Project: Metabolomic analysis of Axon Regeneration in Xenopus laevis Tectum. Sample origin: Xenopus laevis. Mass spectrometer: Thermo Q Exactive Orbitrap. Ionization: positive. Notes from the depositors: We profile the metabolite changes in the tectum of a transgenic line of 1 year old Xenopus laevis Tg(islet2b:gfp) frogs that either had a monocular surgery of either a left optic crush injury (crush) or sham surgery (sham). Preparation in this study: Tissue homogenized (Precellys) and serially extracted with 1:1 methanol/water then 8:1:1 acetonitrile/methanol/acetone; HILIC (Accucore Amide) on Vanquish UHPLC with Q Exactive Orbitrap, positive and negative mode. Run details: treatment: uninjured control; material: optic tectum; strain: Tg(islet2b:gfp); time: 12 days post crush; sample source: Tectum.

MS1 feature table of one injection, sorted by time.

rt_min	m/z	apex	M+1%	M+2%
4.37	554.391	1.5e5	-	-
4.37	200.165	1.3e5	-	-
4.37	496.265	1.3e5	-	-
4.37	178.122	1.2e5	-	-
4.37	317.279	1.2e5	-	-
4.37	244.092	1.2e5	-	-
4.37	317.149	1.1e5	-	-
4.37	144.138	1.0e5	-	-
4.37	159.112	1.0e5	-	-
4.37	200.996	1.0e5	-	-
4.37	996.615	9.9e4	-	-
4.37	641.405	8.8e4	-	-
4.37	172.169	8.8e4	-	-
4.37	202.175	8.8e4	-	-
4.37	699.438	8.3e4	-	-
4.37	440.266	8.2e4	-	-
4.37	179.148	8.2e4	-	-
4.37	76.076	7.8e4	-	-
4.37	361.364	7.7e4	-	-
4.37	167.154	7.6e4	-	-
4.37	555.853	6.8e4	-	-
4.37	126.066	6.5e4	-	-
4.37	150.091	6.1e4	-	-
4.37	836.519	6.1e4	-	-
4.37	126.110	5.7e4	-	-
4.37	251.204	5.7e4	-	-
4.39	117.113	4.0e5	-	-
4.39	640.402	3.3e5	127	-
4.39	199.001	2.4e5	-	-
4.39	115.087	2.1e5	-	-
4.39	931.078	1.3e5	-	-
4.39	158.117	1.2e5	-	-
4.39	176.128	1.2e5	-	-
4.39	626.730	1.0e5	-	-
4.39	298.206	8.7e4	-	-
4.39	713.779	8.2e4	-	-
4.39	350.325	7.2e4	-	-
4.41	114.091	1.4e5	-	-
4.41	193.143	1.1e5	-	-
4.41	427.244	1.1e5	-	-
4.41	146.081	7.2e4	-	-
4.41	276.216	7.1e4	-	-
4.41	240.027	6.7e4	-	-
4.41	205.143	6.3e4	-	-
4.41	211.130	5.0e4	-	-
4.43	130.086	1.1e5	-	-
4.43	125.071	7.3e4	-	-
4.43	90.055	7.1e4	-	-
4.44	212.137	1.7e5	-	-
4.44	278.232	1.1e5	-	-
4.44	656.081	8.3e4	-	-
4.46	74.061	3.1e5	-	-
4.46	190.107	1.0e5	-	-
4.46	119.144	9.1e4	-	-
4.46	223.173	8.4e4	-	-
4.46	266.195	6.5e4	-	-
4.46	268.138	6.3e4	-	-
4.48	172.133	5.6e4	-	-
4.50	84.081	2.2e5	-	-
4.51	246.169	2.1e5	-	-
4.51	150.077	1.3e5	-	-
4.51	685.097	9.9e4	-	-
4.51	808.582	9.7e4	-	-
4.51	298.185	9.4e4	-	-
4.51	154.105	8.5e4	-	-
4.53	210.169	1.7e5	-	-
4.53	160.096	1.6e5	-	-
4.53	128.107	6.7e4	-	-
4.53	150.127	5.8e4	-	-
4.55	134.081	4.3e5	-	-
4.55	131.081	3.9e5	-	-
4.55	160.133	1.8e5	-	-
4.55	130.122	1.2e5	-	-
4.55	402.232	1.2e5	-	-
4.55	314.180	1.0e5	-	-
4.55	699.104	9.7e4	-	-
4.55	188.070	6.8e4	-	-
4.55	131.118	5.8e4	-	-
4.55	180.174	5.8e4	-	-
4.55	328.195	5.4e4	-	-
4.55	269.214	4.1e4	-	-
4.57	273.166	5.3e5	-	-
4.57	240.180	4.9e5	-	-
4.57	318.291	3.5e5	-	-
4.57	217.104	3.5e5	-	-
4.57	169.097	3.5e5	-	-
4.57	123.091	3.1e5	-	-
4.57	207.112	3.0e5	-	-
4.57	182.190	2.9e5	-	-
4.57	296.242	2.5e5	-	-
4.57	352.181	2.4e5	-	-
4.57	115.123	2.3e5	-	-
4.57	620.435	2.2e5	-	-
4.57	319.135	2.2e5	-	-
4.57	576.409	2.1e5	-	-
4.57	169.133	2.0e5	-	-
4.57	157.097	2.0e5	-	-
4.57	441.331	1.9e5	-	-
4.57	85.076	1.8e5	-	-
4.57	477.308	1.7e5	-	-
4.57	168.126	1.7e5	-	-
4.57	363.161	1.7e5	-	-
4.57	196.205	1.6e5	-	-
4.57	135.091	1.6e5	-	-
4.57	109.076	1.6e5	-	-
4.57	196.144	1.5e5	-	-
4.57	384.771	1.4e5	-	-
4.57	358.206	1.4e5	-	-
4.57	99.092	1.4e5	-	-
4.57	305.302	1.4e5	-	-
4.57	127.123	1.4e5	-	-
4.57	346.309	1.3e5	-	-
4.57	708.487	1.2e5	-	-
4.57	320.288	1.2e5	-	-
4.57	585.372	1.1e5	-	-
4.57	336.273	1.1e5	-	-
4.57	300.277	1.1e5	-	-
4.57	171.112	1.1e5	-	-
4.57	221.169	1.0e5	-	-
4.57	564.357	1.0e5	-	-
4.57	407.187	9.7e4	-	-
4.57	342.211	9.6e4	-	-
4.57	212.985	9.5e4	-	-
4.57	270.314	9.0e4	-	-
4.57	206.077	8.9e4	-	-
4.57	165.050	8.9e4	-	-
4.57	490.284	8.9e4	-	-
4.57	565.360	8.8e4	-	-
4.57	238.164	7.9e4	-	-
4.57	291.215	7.7e4	-	-
4.57	309.245	7.6e4	-	-
4.57	138.091	7.3e4	-	-
4.57	301.328	7.2e4	-	-
4.57	622.394	6.8e4	-	-
4.57	132.138	6.2e4	-	-
4.58	225.071	1.2e5	-	-
4.58	95.062	6.0e4	-	-
4.60	178.107	1.6e5	-	-
4.60	592.262	1.2e5	-	-
4.60	302.195	1.0e5	-	-
4.60	284.098	7.7e4	-	-
4.62	89.079	1.3e5	-	-
4.62	176.091	1.1e5	-	-
4.62	136.075	8.9e4	-	-
4.62	115.050	7.6e4	-	-
4.62	87.701	7.0e4	-	-
4.62	89.098	7.0e4	-	-
4.62	144.101	3.9e4	-	-
4.64	208.117	3.8e5	-	-
4.64	82.066	3.2e5	-	-
4.64	124.097	2.1e5	-	-
4.64	206.102	1.7e5	-	-
4.64	143.081	1.2e5	-	-
4.65	140.107	5.9e4	-	-
4.67	70.066	1.0e5	-	-
4.69	167.089	4.1e5	-	-
4.69	79.990	3.8e5	-	-
4.69	124.075	2.0e5	-	-
4.69	181.028	1.7e5	-	-
4.69	67.030	1.3e5	-	-
4.69	256.024	1.1e5	-	-
4.69	147.117	5.9e4	-	-
4.71	237.030	1.9e5	-	-
4.71	222.054	1.3e5	-	-
4.71	522.999	8.2e4	-	-
4.71	260.043	4.9e4	-	-
4.72	104.111	4.2e5	-	-
4.72	328.232	5.1e4	-	-
4.74	241.049	4.0e5	-	-
4.74	253.211	3.3e5	-	-
4.74	120.081	3.1e5	-	-
4.74	148.133	2.3e5	-	-
4.74	148.113	1.7e5	-	-
4.74	200.022	1.3e5	-	-
4.74	220.117	1.1e5	-	-
4.74	108.068	9.6e4	-	-
4.74	87.702	6.4e4	-	-
4.74	154.977	4.6e4	-	-
4.76	313.197	1.1e5	-	-
4.76	87.702	8.4e4	-	-
4.76	87.703	8.0e4	-	-
4.76	123.971	4.7e4	-	-
4.76	87.704	4.5e4	-	-
4.76	197.007	4.5e4	-	-
4.78	208.117	3.1e5	-	-
4.78	83.040	9.7e4	-	-
4.78	103.059	9.3e4	-	-
4.78	91.862	5.0e4	-	-
4.79	245.180	2.3e5	-	-
4.79	305.156	1.0e5	-	-
4.79	87.707	8.4e4	-	-
4.79	87.706	6.2e4	-	-
4.79	87.704	5.5e4	-	-
4.79	783.569	3.7e4	-	-
4.83	121.974	2.0e5	-	-
4.83	238.128	1.9e5	-	-
4.83	124.112	1.5e5	-	-
4.83	76.076	1.2e5	-	-
4.83	110.096	9.0e4	-	-
4.83	100.076	8.8e4	-	-
